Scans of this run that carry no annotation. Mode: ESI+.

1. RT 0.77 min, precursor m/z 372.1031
Mass         Intensity
=========================
62.9821      110
163.0342     54
208.0712     78
210.0506     87
252.0609     999
253.0646     160
372.1028     51

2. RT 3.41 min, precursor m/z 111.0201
Mass         Intensity
=========================
70.0654      41
77.9989      104
78.9992      42
87.0041      296
88.0043      999
89.0020      463
97.0096      319
98.0073      170

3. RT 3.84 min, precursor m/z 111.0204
Mass         Intensity
=========================
77.9990      44
78.9992      47
87.0042      138
88.0043      999
89.0020      377
97.0097      289
98.0074      139

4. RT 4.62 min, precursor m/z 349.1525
Mass         Intensity
=========================
90.9767      153
308.1260     999
309.1293     193

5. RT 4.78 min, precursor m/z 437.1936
Mass         Intensity
=========================
89.0599      58
90.0217      46
90.9767      105
91.8899      55
116.1266     59
132.0747     43
178.0488     47
184.0737     69
184.8385     49
194.2363     50
348.2528     50
356.0937     48
437.1938     999

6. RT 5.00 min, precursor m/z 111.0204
Mass         Intensity
=========================
77.9990      117
78.9991      42
87.0041      428
88.0043      999
89.0020      403
97.0096      308
98.0073      126

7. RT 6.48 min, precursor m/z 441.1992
Mass         Intensity
=========================
90.9767      144
95.0856      41
158.9644     48
373.2116     999
374.2150     248

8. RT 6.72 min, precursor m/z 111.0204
Mass         Intensity
=========================
69.0451      49
70.0654      83
77.9989      78
78.9991      55
87.0041      353
88.0043      999
89.0020      389
97.0096      302
98.0073      154

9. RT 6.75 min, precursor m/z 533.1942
Mass         Intensity
=========================
59.0497      52
91.8888      66
161.0962     999
162.0997     49
170.2069     49
175.1123     265
176.9821     48
231.1743     651
232.1779     184
339.2508     163
342.1556     49
382.1833     635
383.1877     152

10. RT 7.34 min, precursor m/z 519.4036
Mass         Intensity
=========================
239.1618     999
240.1652     144
303.2298     110
519.4031     62

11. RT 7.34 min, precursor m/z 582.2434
Mass         Intensity
=========================
227.1179     59
241.0972     130
253.0972     74
271.1078     43
283.1078     242
284.1115     76
286.1312     211
295.1077     44
297.1234     345
299.1391     999
300.1425     48

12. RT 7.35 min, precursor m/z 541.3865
Mass         Intensity
=========================
62.9822      649
261.1439     999
262.1472     126
319.2248     52
325.2119     60

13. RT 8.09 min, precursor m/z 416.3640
Mass         Intensity
=========================
150.0678     291
151.0756     999
152.0788     64
152.0835     78
164.0834     72
191.1071     264
192.1101     43
416.3652     621

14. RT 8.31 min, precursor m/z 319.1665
Mass         Intensity
=========================
64.9778      31
90.9767      231
184.8894     665
222.9213     41
252.8764     66
319.1668     999

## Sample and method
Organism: Homo sapiens
Mass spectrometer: Q Exactive
Study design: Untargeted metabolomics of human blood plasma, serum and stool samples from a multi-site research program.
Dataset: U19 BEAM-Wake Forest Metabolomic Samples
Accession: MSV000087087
